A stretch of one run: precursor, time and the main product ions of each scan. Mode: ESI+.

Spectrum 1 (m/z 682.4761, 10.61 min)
682.4747 [999]
438.2987 [40]
662.8123 [37]
175.1367 [30]
117.0941 [28]
402.2719 [27]
402.7750 [25]
678.7141 [23]
342.2281 [23]
373.7461 [22]
680.4488 [22]
547.8804 [20]
525.3548 [20]
576.4095 [20]
665.4615 [20]
505.3398 [19]
663.1293 [19]
679.4698 [19]
115.0748 [19]
676.1356 [19]
445.2892 [19]
371.2366 [18]
519.3461 [18]
677.8659 [18]
605.4033 [17]
607.4155 [17]
646.1735 [17]
680.4118 [16]

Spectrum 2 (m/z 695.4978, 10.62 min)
648.1163 [999]
693.2191 [645]
648.4524 [545]
693.4761 [545]
447.3012 [437]
186.1280 [397]
453.2984 [391]
505.3415 [384]
477.3134 [336]
679.4679 [327]
424.7800 [321]
424.2791 [318]
693.7178 [317]
525.8680 [301]
389.2530 [292]
419.2736 [289]
361.2289 [278]
651.4350 [278]
366.2350 [276]
117.0922 [272]
313.2012 [264]
649.1138 [264]
351.2232 [259]
453.7993 [256]
511.8460 [242]
540.3697 [237]
692.9655 [234]
511.3417 [232]

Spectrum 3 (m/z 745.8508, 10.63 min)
745.8506 [999]
697.1470 [113]
697.4822 [108]
696.8121 [80]
697.8189 [52]
361.2231 [32]
447.3030 [32]
698.1594 [32]
380.2446 [31]
87.0466 [27]
726.1626 [27]
177.1235 [26]
460.3118 [25]
743.5142 [25]
497.3202 [24]
555.3630 [23]
373.2411 [23]
389.2581 [23]
482.8208 [22]
698.4924 [22]
491.3244 [22]
233.1862 [21]
504.3363 [21]
682.1427 [20]
381.7427 [20]
709.4846 [19]
157.1274 [19]
410.2711 [19]

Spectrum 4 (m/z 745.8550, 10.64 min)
745.8571 [999]
697.1553 [113]
697.4856 [42]
697.8309 [32]
696.8124 [28]
467.3075 [22]
698.1621 [22]
419.2693 [22]
386.2536 [18]
453.3016 [18]
482.3224 [17]
533.8727 [17]
497.3305 [17]
468.3144 [16]
704.7418 [16]
410.2704 [16]
477.3051 [16]
743.5300 [16]
366.2465 [16]
737.5275 [16]
175.1330 [16]
381.7376 [16]
433.2844 [16]
726.1831 [15]
428.8229 [15]
711.4955 [15]
526.3693 [15]
511.8483 [14]

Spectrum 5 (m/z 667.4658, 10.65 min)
667.4679 [999]
648.7943 [96]
648.4510 [78]
505.3467 [75]
447.2999 [68]
648.1237 [64]
158.9675 [64]
561.3775 [62]
226.9539 [62]
380.2498 [59]
90.9758 [49]
621.4287 [47]
331.2190 [44]
553.3799 [43]
503.3352 [42]
389.2601 [41]
408.2652 [38]
445.2877 [37]
496.8415 [37]
554.3718 [37]
108.0866 [36]
569.3315 [36]

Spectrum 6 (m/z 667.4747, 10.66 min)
667.4734 [999]
648.4587 [85]
648.1244 [72]
380.2603 [59]
108.0871 [58]
505.3562 [57]
115.0782 [51]
438.7975 [42]
409.2796 [38]
186.1280 [38]
523.3535 [37]
621.4411 [36]
447.3160 [35]
373.2392 [32]
467.8210 [32]
467.3272 [31]
432.2787 [30]
664.4495 [29]
429.2872 [28]
157.1271 [27]
663.8067 [26]

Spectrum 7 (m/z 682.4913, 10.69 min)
682.4916 [999]
460.3156 [14]
409.2860 [12]
447.3088 [12]
489.3376 [12]
505.3514 [11]
389.2710 [10]
665.4722 [10]
460.8215 [10]
679.4858 [10]
433.2959 [10]
431.2948 [9]
621.4439 [9]
402.7772 [9]
380.2607 [8]
491.3409 [8]
409.7804 [8]
375.2522 [8]
438.8105 [7]
608.4240 [7]
317.2014 [7]
380.7557 [7]
108.0919 [7]
402.2733 [7]
489.8424 [7]
680.5034 [6]
549.3773 [6]

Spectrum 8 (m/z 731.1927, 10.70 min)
731.1910 [999]
682.8274 [51]
682.4894 [51]
683.1564 [31]
682.1534 [22]
395.2631 [20]
446.3017 [19]
518.3533 [19]
491.3321 [17]
117.0962 [17]
417.2784 [16]
475.3257 [16]
505.3496 [15]
351.7348 [15]
591.9003 [15]
563.4077 [14]
447.3062 [14]
712.1689 [13]
387.2566 [13]
564.4042 [13]
634.9305 [13]
157.1300 [12]
679.4809 [12]
720.4829 [12]
431.2943 [12]
429.2985 [12]
460.8215 [12]
723.5110 [12]

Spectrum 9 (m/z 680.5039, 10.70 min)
489.3420 [999]
389.2637 [902]
186.1314 [860]
447.3127 [743]
460.3174 [732]
518.3679 [730]
402.2739 [682]
433.2888 [643]
505.3541 [630]
677.8203 [617]
563.3978 [583]
607.4271 [583]
467.3273 [570]
496.3532 [562]
678.4833 [536]
665.4719 [513]
621.4453 [505]
677.3129 [494]
431.2951 [486]
373.2551 [481]
233.1831 [479]
375.2532 [473]
677.4922 [473]
380.2619 [460]
409.2845 [455]

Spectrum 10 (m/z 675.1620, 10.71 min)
402.2764 [999]
389.2653 [708]
489.3394 [593]
431.2972 [562]
438.3026 [537]
402.7734 [521]
157.1277 [480]
554.4012 [443]
447.3055 [434]
467.8299 [430]
375.2504 [426]
373.2498 [410]
467.3236 [378]
496.3553 [365]
491.3421 [363]
461.3100 [343]
576.4093 [339]
505.3616 [330]
344.7271 [328]
460.8256 [315]
438.7996 [306]
460.3120 [306]
99.0855 [302]
433.2951 [300]
489.8415 [295]
633.9490 [295]
117.0949 [291]
673.1367 [291]

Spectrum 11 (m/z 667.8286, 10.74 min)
667.8283 [999]
467.3376 [21]
505.3625 [21]
438.3123 [20]
447.3177 [17]
389.2705 [16]
621.4518 [14]
563.4127 [12]
496.8595 [12]
525.3782 [12]
380.2644 [11]
496.3616 [11]
313.2204 [9]
331.2283 [9]
351.7482 [8]
583.9241 [8]
409.2895 [8]
175.1413 [7]
351.2447 [7]
117.0990 [7]
468.3346 [7]
115.0819 [7]
583.4316 [7]
371.2634 [7]
525.8771 [7]
506.3726 [6]

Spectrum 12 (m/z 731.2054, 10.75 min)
731.2050 [999]
682.8394 [30]
409.2953 [28]
682.4995 [26]
389.2718 [19]
175.1453 [17]
682.1758 [17]
447.3229 [17]
695.4988 [17]
417.2848 [16]
505.3668 [15]
683.1668 [15]
438.3162 [15]
446.3105 [15]
679.5023 [14]
446.8154 [13]
453.3177 [12]
371.2616 [12]
667.8225 [12]
380.2692 [12]
504.3521 [12]
729.5234 [11]
682.2335 [11]
205.1503 [11]
375.2521 [10]
429.3087 [10]
117.0988 [10]
347.2273 [10]

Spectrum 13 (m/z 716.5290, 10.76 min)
716.5290 [999]
667.8240 [77]
668.1589 [48]
667.4908 [41]
453.3278 [27]
447.3122 [25]
713.7692 [21]
395.2723 [20]
697.1953 [19]
409.2906 [19]
679.5038 [18]
482.3487 [18]
540.8975 [17]
668.8295 [17]
438.8133 [16]
709.5056 [16]
351.2447 [16]
424.3006 [16]
389.2727 [16]
525.8931 [16]
682.4878 [15]
715.0146 [15]
682.4945 [15]
563.4124 [14]
233.1847 [14]
371.2625 [14]
467.3270 [13]
496.8650 [13]

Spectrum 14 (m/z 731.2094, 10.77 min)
731.2096 [999]
438.3213 [22]
682.8384 [22]
682.1678 [17]
467.3428 [16]
533.3768 [15]
446.3116 [15]
405.2766 [15]
504.3585 [15]
729.5377 [14]
683.1777 [14]
186.1349 [12]
347.2267 [12]
438.8188 [12]
117.0968 [12]
388.2680 [12]
313.2180 [12]
547.3882 [11]
477.3389 [11]
175.1453 [11]
359.7428 [11]
621.4574 [11]
475.3317 [10]
682.5048 [10]
417.2834 [10]
447.3208 [10]
591.4271 [9]
416.2915 [9]

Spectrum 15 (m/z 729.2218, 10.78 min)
409.2931 [999]
682.5090 [935]
475.3319 [616]
682.1735 [616]
682.8420 [597]
380.2672 [549]
417.2874 [502]
467.3455 [487]
621.4598 [465]
726.1987 [450]
389.2772 [442]
533.3777 [425]
680.4994 [418]
379.2591 [415]
445.3027 [410]
446.8128 [410]
620.9531 [410]
667.8331 [400]
496.3636 [378]
405.2719 [368]
255.1697 [358]
725.8585 [355]
511.3713 [350]
726.8723 [345]
448.3246 [343]
177.1239 [340]
620.4531 [328]

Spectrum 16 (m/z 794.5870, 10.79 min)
794.5876 [999]
682.1678 [87]
745.8867 [68]
172.1168 [63]
682.8655 [61]
746.5587 [59]
716.2169 [54]
504.3578 [51]
391.2537 [46]
520.3502 [44]
606.9324 [44]
731.1983 [43]
745.5295 [42]
742.3169 [41]
87.0506 [40]
721.6415 [40]
462.8220 [39]
792.7891 [38]
746.2126 [38]
778.1579 [37]
734.2790 [36]
771.5292 [36]
331.2257 [36]
409.2660 [35]
717.2000 [35]
667.4979 [35]
743.2163 [35]
744.0078 [35]

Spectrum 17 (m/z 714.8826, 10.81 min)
667.8308 [999]
668.1609 [770]
667.4995 [682]
668.4993 [426]
496.3618 [282]
511.3669 [267]
424.8026 [246]
389.2764 [240]
117.0976 [239]
453.3222 [215]
482.3415 [213]
409.2956 [209]
679.5074 [206]
395.2770 [200]
424.3031 [199]
563.4135 [193]
115.0827 [191]
361.2464 [190]
505.3708 [190]
438.8170 [183]
157.1167 [182]
467.8412 [181]
709.5252 [178]
175.1469 [173]
313.2258 [169]
447.3247 [166]
593.4299 [164]
351.2479 [163]

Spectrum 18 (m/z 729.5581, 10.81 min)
725.8738 [999]
682.1708 [935]
409.2938 [802]
726.5321 [706]
533.3779 [702]
446.3183 [683]
682.5117 [680]
682.8635 [674]
447.3210 [632]
437.8099 [628]
460.3412 [628]
727.2057 [599]
417.2971 [558]
562.4047 [558]
726.2039 [528]
434.3034 [490]
496.3566 [480]
359.2424 [451]
637.4472 [448]
683.1790 [438]
380.2715 [435]
215.1570 [419]
619.4432 [409]
621.4651 [406]
329.2109 [400]
505.3712 [400]
503.3531 [393]
195.1341 [390]

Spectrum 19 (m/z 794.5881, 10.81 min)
794.5858 [999]
746.2153 [103]
745.8836 [96]
667.4998 [91]
173.1099 [77]
454.3150 [70]
745.5722 [68]
409.2888 [66]
402.7857 [63]
467.3337 [58]
313.2208 [53]
570.3914 [53]
599.4275 [52]
505.3594 [50]
286.8714 [49]
374.2562 [48]
606.9098 [45]
157.1179 [45]
396.2570 [44]
739.7809 [44]
750.5315 [44]
791.2417 [44]
723.5392 [43]
736.7991 [43]
460.8282 [42]
695.1516 [42]
667.8297 [42]
750.8692 [42]

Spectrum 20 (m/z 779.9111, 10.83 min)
779.9122 [999]
731.5436 [93]
731.2101 [69]
716.5378 [58]
668.1545 [52]
730.8797 [44]
732.2170 [38]
431.8099 [38]
667.8282 [38]
388.7576 [37]
490.3520 [37]
417.2888 [36]
667.4994 [36]
716.2193 [35]
374.7590 [32]
731.8853 [31]
489.8677 [29]
733.8442 [26]
756.8236 [25]
592.9296 [25]
157.1127 [24]
687.9103 [24]
720.9332 [24]
758.0547 [24]
490.8378 [23]
564.4052 [23]
659.9955 [23]
151.0941 [23]

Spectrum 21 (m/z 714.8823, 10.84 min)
668.1644 [999]
667.4960 [917]
667.8331 [764]
511.3674 [373]
380.2720 [365]
453.3229 [333]
496.8570 [328]
447.3230 [321]
452.3075 [310]
409.2939 [308]
424.2957 [308]
366.2541 [298]
668.4946 [286]
337.2357 [285]
175.1437 [283]
482.3415 [267]
389.2745 [259]
593.4251 [239]
419.2929 [227]
489.3636 [226]
424.8000 [223]
709.5216 [222]
679.5093 [219]
540.8878 [218]
621.4527 [218]
467.3407 [216]
505.3675 [214]
438.3153 [212]

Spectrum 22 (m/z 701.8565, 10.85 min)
701.8560 [999]
467.8443 [24]
117.0973 [23]
496.3595 [23]
518.3815 [23]
576.4177 [22]
698.9973 [21]
277.2196 [20]
563.4139 [20]
642.4784 [20]
447.3192 [20]
505.3626 [17]
175.1405 [16]
489.3408 [15]
433.3002 [15]
525.3880 [15]
158.9762 [14]
554.4081 [14]
547.9014 [14]
402.7841 [14]
679.4946 [14]
576.9253 [13]
682.5093 [13]
226.9619 [13]
467.3432 [13]

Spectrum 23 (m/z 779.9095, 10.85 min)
779.9091 [999]
731.5441 [50]
730.8685 [50]
731.2072 [37]
642.4565 [28]
490.3452 [28]
667.4860 [27]
548.3984 [26]
511.3605 [26]
540.4000 [22]
772.3406 [22]
776.2794 [22]
635.4561 [21]
226.9610 [20]
569.9011 [20]
151.0958 [20]
555.9021 [20]
467.8502 [20]
751.6574 [19]
409.2911 [18]
81.0765 [18]
731.8680 [18]
700.0225 [17]
716.5228 [17]
99.0871 [17]
606.9352 [17]
186.1349 [17]
679.4881 [17]

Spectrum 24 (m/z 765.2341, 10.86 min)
765.2339 [999]
716.5312 [138]
716.8662 [113]
716.1943 [103]
717.2054 [75]
158.9702 [41]
179.1326 [35]
717.5355 [32]
215.1769 [32]
518.3771 [31]
549.3881 [31]
525.3810 [30]
620.4514 [28]
749.5761 [28]
701.8911 [28]
431.3054 [27]
221.0164 [26]
468.3387 [26]
477.3231 [26]
447.3286 [25]
505.3827 [25]
468.8309 [24]
667.7702 [24]
255.0720 [24]
745.8770 [24]
762.9493 [24]
504.3568 [24]
395.7734 [23]

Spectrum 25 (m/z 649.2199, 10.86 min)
649.2191 [999]
647.4791 [149]
490.3376 [136]
526.3836 [128]
475.3257 [122]
115.1222 [111]
504.8566 [103]
177.1226 [97]
375.2523 [97]
438.3158 [97]
166.1038 [90]
595.4097 [87]
646.9491 [85]
525.8065 [83]
482.3601 [81]
612.9424 [80]
402.2771 [79]
534.3566 [78]
554.4074 [78]
488.0134 [75]
358.2417 [73]
497.8631 [72]
627.4384 [72]
645.7209 [72]
373.2549 [71]
621.4224 [71]
495.8488 [70]

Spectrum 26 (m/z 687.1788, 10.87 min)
687.1770 [999]
667.4949 [284]
667.8306 [187]
668.1557 [90]
685.5018 [60]
389.2758 [56]
554.4203 [56]
668.5021 [56]
447.3213 [54]
467.8430 [51]
671.7318 [51]
313.2178 [51]
582.4321 [50]
682.8399 [47]
409.3022 [45]
409.7909 [44]
496.3566 [42]
638.4568 [42]
684.4903 [41]
117.0973 [39]
417.2479 [39]
299.0037 [39]
683.8509 [38]
505.3573 [37]
113.0306 [36]
418.2703 [36]
591.4337 [35]
635.9476 [35]

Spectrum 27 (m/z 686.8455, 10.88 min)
686.8457 [999]
667.4931 [84]
668.1578 [65]
438.3149 [55]
667.8296 [55]
496.3552 [49]
496.8643 [40]
115.0845 [35]
315.2146 [35]
313.2132 [33]
371.2628 [32]
233.1842 [32]
108.0913 [30]
668.4964 [30]
390.2713 [30]
555.4033 [30]
564.4196 [29]
505.3681 [29]
467.8474 [28]
409.2976 [28]
273.1811 [27]
345.2335 [27]
447.3182 [26]
343.2417 [26]
389.2751 [26]

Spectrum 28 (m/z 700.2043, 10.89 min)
697.2509 [999]
696.5002 [813]
431.3059 [697]
389.2725 [692]
409.2924 [650]
489.3505 [582]
117.0990 [572]
697.5079 [562]
467.8381 [552]
447.3217 [542]
438.3137 [513]
489.8519 [503]
696.7507 [484]
431.8078 [479]
697.0166 [454]
233.1975 [447]
549.3945 [442]
518.8837 [439]
433.3018 [434]
429.3101 [417]
402.7935 [398]
665.4803 [388]
439.3229 [376]
97.0690 [371]
460.3288 [361]
115.0846 [358]
467.3358 [358]
696.3976 [358]

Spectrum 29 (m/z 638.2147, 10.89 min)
638.2126 [999]
226.9638 [310]
480.3100 [297]
540.3960 [252]
459.3131 [221]
353.2433 [213]
374.2650 [213]
366.2441 [211]
396.2556 [208]
395.2671 [203]
454.3078 [203]
409.7729 [198]
511.8729 [198]
629.5414 [198]
431.8131 [195]
378.4619 [193]
426.2952 [193]
485.3292 [193]
634.7297 [193]
489.8463 [190]
163.0075 [187]
545.8931 [187]
625.1338 [185]
606.4966 [180]
395.7851 [174]
462.3346 [174]
214.1545 [172]
615.9481 [172]

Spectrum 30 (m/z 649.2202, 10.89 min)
649.2178 [999]
647.4696 [241]
117.0994 [181]
437.2170 [155]
583.4158 [155]
541.8734 [152]
446.3070 [138]
303.0287 [134]
518.3793 [129]
387.9458 [127]
379.2630 [124]
407.3057 [124]
389.7491 [123]
643.4544 [123]
539.0356 [121]
498.3438 [115]
374.2500 [114]
519.3530 [114]
395.0853 [112]
415.1445 [112]
445.3060 [112]
475.3255 [110]
507.9404 [110]
565.4020 [104]

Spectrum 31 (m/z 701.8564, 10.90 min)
701.8568 [999]
375.2567 [18]
447.3238 [18]
460.3297 [18]
496.3577 [16]
621.4560 [15]
518.3802 [13]
117.0973 [13]
431.3065 [13]
576.4154 [13]
380.2745 [13]
371.2663 [13]
489.3541 [12]
402.2865 [12]
433.3079 [12]
563.4125 [12]
696.6132 [12]
679.5069 [11]
554.4122 [10]
491.3492 [10]
380.7761 [10]
438.3152 [10]
607.4321 [9]
699.4908 [9]
665.4756 [9]
699.0463 [8]
409.2959 [8]
496.8586 [8]

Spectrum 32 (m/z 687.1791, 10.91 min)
687.1788 [999]
409.2870 [56]
447.3193 [35]
667.8319 [33]
667.4971 [33]
438.8198 [28]
505.3683 [26]
389.2746 [26]
525.3851 [25]
233.1880 [24]
351.2489 [23]
380.7663 [22]
685.4955 [22]
525.8848 [21]
380.2711 [21]
668.1579 [20]
467.3425 [19]
679.5043 [17]
685.3738 [16]
117.0994 [16]
524.3663 [16]
197.1286 [16]
409.7987 [15]
438.3171 [15]

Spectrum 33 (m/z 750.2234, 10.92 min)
750.2245 [999]
701.8551 [173]
702.1909 [146]
701.5191 [141]
702.5206 [71]
702.8654 [37]
708.2704 [33]
350.2382 [33]
453.8248 [32]
343.2489 [31]
700.7062 [31]
707.5059 [31]
533.3782 [28]
409.2930 [28]
347.2273 [27]
313.2201 [26]
380.7650 [26]
731.2219 [26]
504.3531 [26]
446.3116 [26]
521.3533 [24]
496.3606 [24]
561.3901 [24]
388.2628 [23]
562.8984 [23]
720.7141 [23]
696.7591 [23]
115.0816 [22]

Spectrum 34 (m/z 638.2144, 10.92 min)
638.2157 [999]
184.9032 [213]
158.9718 [196]
619.4463 [143]
438.3192 [116]
210.1412 [114]
90.9849 [109]
396.7903 [105]
367.9048 [102]
460.8285 [102]
579.4083 [101]
163.0104 [100]
173.1094 [98]
344.2073 [97]
448.8201 [97]
483.3200 [97]
483.8307 [97]
342.2369 [95]
439.3020 [95]
505.8585 [95]
612.9470 [95]
345.2177 [94]
454.3205 [94]
461.3315 [94]
532.8776 [91]
361.2415 [90]
444.3123 [90]
577.4193 [90]

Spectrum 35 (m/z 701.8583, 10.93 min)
701.8590 [999]
460.3334 [23]
447.3242 [21]
431.3079 [20]
380.2677 [19]
389.2730 [13]
373.2648 [12]
438.3134 [12]
117.0987 [12]
525.3800 [11]
409.2942 [11]
175.1442 [10]
344.2393 [10]
380.7672 [10]
665.5021 [10]
697.2007 [9]
621.4575 [9]
409.7930 [9]
351.2495 [9]
547.9070 [9]
433.3087 [8]
467.8365 [8]
505.3675 [8]
489.3501 [8]
438.8139 [8]
467.3379 [8]
431.8086 [7]
317.2204 [7]

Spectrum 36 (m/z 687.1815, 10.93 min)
687.1812 [999]
685.4944 [48]
467.3381 [30]
505.3710 [26]
438.3172 [24]
409.2915 [23]
467.8450 [19]
496.3653 [17]
380.2713 [15]
525.3848 [15]
186.1402 [15]
554.4148 [13]
679.5038 [13]
563.4138 [13]
447.3220 [13]
621.4585 [13]
389.2764 [12]
371.2654 [12]
390.2822 [11]
466.3291 [11]
525.8787 [11]
351.2487 [11]
117.0978 [9]

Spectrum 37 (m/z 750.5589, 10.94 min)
750.5594 [999]
702.5262 [55]
701.8625 [48]
702.1950 [45]
701.5254 [32]
504.3605 [22]
233.1913 [22]
496.3737 [20]
424.8036 [20]
429.3163 [19]
703.1885 [19]
438.3192 [18]
117.0999 [18]
687.1868 [18]
446.3163 [18]
409.2959 [17]
402.2828 [16]
417.3013 [16]
562.9195 [16]
707.5268 [15]
695.4974 [15]
388.2682 [15]
665.4944 [15]
475.8414 [15]
687.5338 [15]
748.0392 [15]
431.8123 [14]
460.3313 [14]

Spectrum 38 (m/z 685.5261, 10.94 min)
389.2756 [999]
438.3180 [856]
447.3259 [822]
467.3429 [741]
563.4156 [735]
117.0973 [715]
621.4597 [669]
679.4936 [531]
351.2506 [528]
186.1344 [503]
438.8142 [470]
496.3676 [466]
380.2710 [432]
342.2427 [420]
525.3793 [386]
390.2815 [378]
505.3694 [378]
445.3061 [376]
467.8359 [368]
371.2649 [358]
429.3120 [348]
682.8214 [346]
496.8589 [324]

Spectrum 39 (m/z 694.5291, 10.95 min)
433.3018 [999]
489.3476 [972]
467.3391 [919]
547.3924 [815]
431.3071 [647]
605.4473 [639]
313.2232 [620]
115.0873 [609]
389.2757 [551]
375.2565 [547]
496.3592 [536]
373.2632 [513]
447.3243 [509]
438.3176 [498]
692.5339 [498]
381.2673 [494]
561.4032 [494]
351.2464 [490]
402.2914 [482]
461.3291 [482]
117.0986 [467]
221.0211 [436]
409.2957 [436]
524.8870 [436]
625.9672 [432]
157.1367 [429]
438.8291 [417]
467.0883 [413]

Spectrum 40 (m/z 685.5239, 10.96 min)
409.2934 [999]
438.3172 [934]
447.3200 [854]
679.5055 [780]
496.3657 [695]
380.2682 [674]
467.8383 [665]
389.2775 [648]
563.4132 [581]
380.7697 [537]
622.4604 [516]
525.3793 [500]
467.3388 [499]
313.2158 [455]
371.2645 [408]
351.2477 [401]
621.4570 [394]
682.5081 [375]
555.4033 [343]
505.3659 [338]
503.3529 [336]
438.8201 [331]
554.4083 [331]

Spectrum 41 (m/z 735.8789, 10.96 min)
735.8806 [999]
687.5126 [237]
687.1799 [153]
686.8436 [133]
716.1895 [80]
687.8477 [66]
696.7485 [45]
697.5154 [43]
688.1877 [42]
373.2664 [39]
409.2973 [38]
467.3366 [34]
482.3498 [34]
510.3626 [33]
482.8430 [31]
201.1386 [30]
395.7811 [30]
453.8274 [30]
563.4156 [30]
477.3214 [29]
389.2743 [28]
322.7204 [27]
525.3840 [27]
495.3329 [26]
723.0417 [26]
525.4189 [25]

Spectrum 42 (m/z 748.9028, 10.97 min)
701.8536 [999]
701.5230 [900]
702.1956 [579]
702.5247 [426]
475.3318 [389]
388.2711 [379]
446.3138 [347]
745.2050 [279]
99.0852 [274]
562.3957 [274]
438.8121 [270]
347.2404 [254]
703.2111 [251]
701.9539 [241]
702.8531 [241]
447.3220 [236]
745.8940 [217]
504.3586 [212]
342.2405 [206]
405.2672 [206]
505.3683 [204]
637.4623 [201]
431.3204 [198]
746.5582 [194]
448.3242 [193]
746.2128 [189]
375.2498 [183]
215.1560 [180]

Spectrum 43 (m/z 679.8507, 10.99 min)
438.3108 [999]
380.2673 [733]
389.2774 [656]
505.3627 [527]
409.2925 [489]
117.0965 [488]
447.3204 [487]
409.7937 [408]
467.3366 [404]
525.8846 [401]
175.1428 [400]
525.3811 [320]
313.2183 [305]
564.4075 [302]
583.4357 [279]
380.7709 [268]
496.3648 [258]
186.1356 [253]
371.2585 [252]
331.2261 [251]
603.4481 [244]
438.8136 [239]
255.1745 [237]
487.3515 [230]
448.3203 [229]
215.1559 [225]
621.4560 [225]
497.3582 [220]

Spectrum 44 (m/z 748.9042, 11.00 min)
702.1877 [999]
701.5178 [952]
446.3109 [733]
701.8574 [569]
417.2954 [372]
380.2739 [305]
745.2109 [273]
359.7493 [266]
695.4987 [266]
343.2424 [249]
417.7888 [245]
475.3359 [245]
518.3691 [245]
405.2687 [241]
563.4111 [240]
468.3265 [234]
388.2725 [228]
746.5671 [226]
330.2155 [225]
467.3368 [225]
496.3556 [225]
505.3658 [225]
117.0967 [223]
351.2479 [223]
576.4218 [223]
745.7973 [217]
176.1459 [215]
447.3230 [215]

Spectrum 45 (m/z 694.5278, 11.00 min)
460.3297 [999]
409.2885 [777]
692.5070 [691]
438.3227 [674]
674.4842 [657]
496.8673 [599]
371.2630 [571]
562.4020 [568]
380.2711 [540]
221.0178 [438]
663.4958 [410]
255.1711 [407]
375.2649 [397]
447.3209 [387]
467.3367 [380]
117.0975 [366]
389.2624 [366]
547.9002 [363]
342.2490 [359]
525.8881 [339]
693.0179 [332]
612.4535 [318]
691.4975 [315]
518.3646 [308]
467.8439 [301]
524.3995 [301]
692.7465 [287]
675.4688 [284]

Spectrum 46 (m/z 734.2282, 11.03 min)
687.1790 [999]
686.8434 [925]
687.8477 [614]
687.5106 [602]
424.2956 [182]
431.3041 [149]
361.2442 [135]
447.3172 [133]
540.8856 [131]
419.2953 [130]
453.3218 [122]
186.1362 [120]
437.3067 [116]
679.5010 [116]
564.4139 [114]
621.4589 [114]
453.8230 [110]
709.5122 [110]
402.2839 [103]
731.8661 [103]
380.7798 [102]
438.3125 [101]
468.3418 [101]
460.3229 [99]
489.3640 [99]
482.3435 [97]

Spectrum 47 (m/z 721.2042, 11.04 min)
721.2036 [999]
701.5252 [133]
719.0171 [107]
702.1880 [99]
701.8589 [91]
409.2991 [83]
686.2577 [79]
474.0136 [73]
431.3105 [71]
273.1872 [70]
175.1453 [67]
451.3343 [67]
351.2477 [61]
621.4545 [61]
719.5333 [58]
663.7287 [58]
538.9116 [50]
313.2362 [50]
144.0899 [49]
430.8101 [49]
658.5912 [49]
157.1300 [49]
252.1814 [49]
438.8223 [48]
674.7448 [47]
108.0918 [47]
615.9389 [46]
683.7082 [46]

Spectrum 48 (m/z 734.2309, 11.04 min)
687.1829 [999]
686.8449 [787]
687.5164 [695]
687.8441 [342]
175.1450 [159]
453.3245 [147]
431.3000 [141]
505.3748 [132]
438.3163 [127]
467.3405 [127]
447.3206 [117]
313.2164 [110]
157.1159 [108]
380.7643 [106]
409.2981 [105]
424.8161 [105]
511.3718 [103]
482.8517 [103]
525.8889 [103]
535.3775 [99]
361.2420 [98]
448.3243 [97]
157.1425 [96]
583.4309 [96]
718.7723 [96]
510.3644 [95]
438.8218 [95]
380.2760 [94]

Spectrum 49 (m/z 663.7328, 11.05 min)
663.7389 [999]
158.9740 [188]
661.5060 [144]
108.0893 [142]
570.9127 [142]
660.9902 [140]
454.3040 [130]
396.7590 [127]
627.9668 [125]
514.0618 [123]
50.9256 [115]
533.3739 [115]
556.3901 [115]
133.0944 [113]
323.2083 [113]
526.3860 [113]
649.4347 [113]
505.5467 [112]
532.1212 [112]
608.2023 [112]
660.2458 [112]
661.4514 [112]

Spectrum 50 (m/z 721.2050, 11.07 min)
721.2059 [999]
701.5395 [50]
719.4807 [45]
431.3044 [44]
467.3352 [42]
701.8654 [41]
702.1938 [41]
685.4968 [40]
461.3373 [38]
438.3095 [37]
409.2902 [34]
487.1133 [34]
237.1725 [33]
718.9922 [33]
519.3666 [33]
380.2687 [32]
607.4492 [31]
389.2881 [31]
115.0841 [30]
434.3090 [29]
690.1215 [29]
621.4531 [29]
575.4208 [28]
680.5100 [28]
299.1995 [27]
718.8675 [27]
551.3934 [27]
663.4616 [27]

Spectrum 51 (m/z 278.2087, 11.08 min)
191.0988 [999]
233.1460 [902]
91.0580 [835]
155.0953 [536]
205.1139 [463]
218.1238 [419]
105.0773 [404]
204.1067 [341]
203.0986 [317]
178.0898 [259]
141.0805 [237]
193.1120 [230]
117.0755 [209]
192.1019 [195]
179.0913 [193]
85.0919 [181]
92.0622 [174]
215.0923 [160]
156.0974 [155]
278.2087 [155]
217.1155 [153]
234.1448 [150]
121.0694 [146]
128.0719 [141]
230.1226 [141]
154.0845 [136]
219.1300 [136]
153.0793 [134]

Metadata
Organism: Mus musculus
MS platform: maXis
Sample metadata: time: d1 before treatment; material: feces; method: C18 reverse phase, positive ESI LC-MS/MS; treatment stage: Pre-treatment; treatment: 3SL in drinking water
Tags: Metabolomics
MassIVE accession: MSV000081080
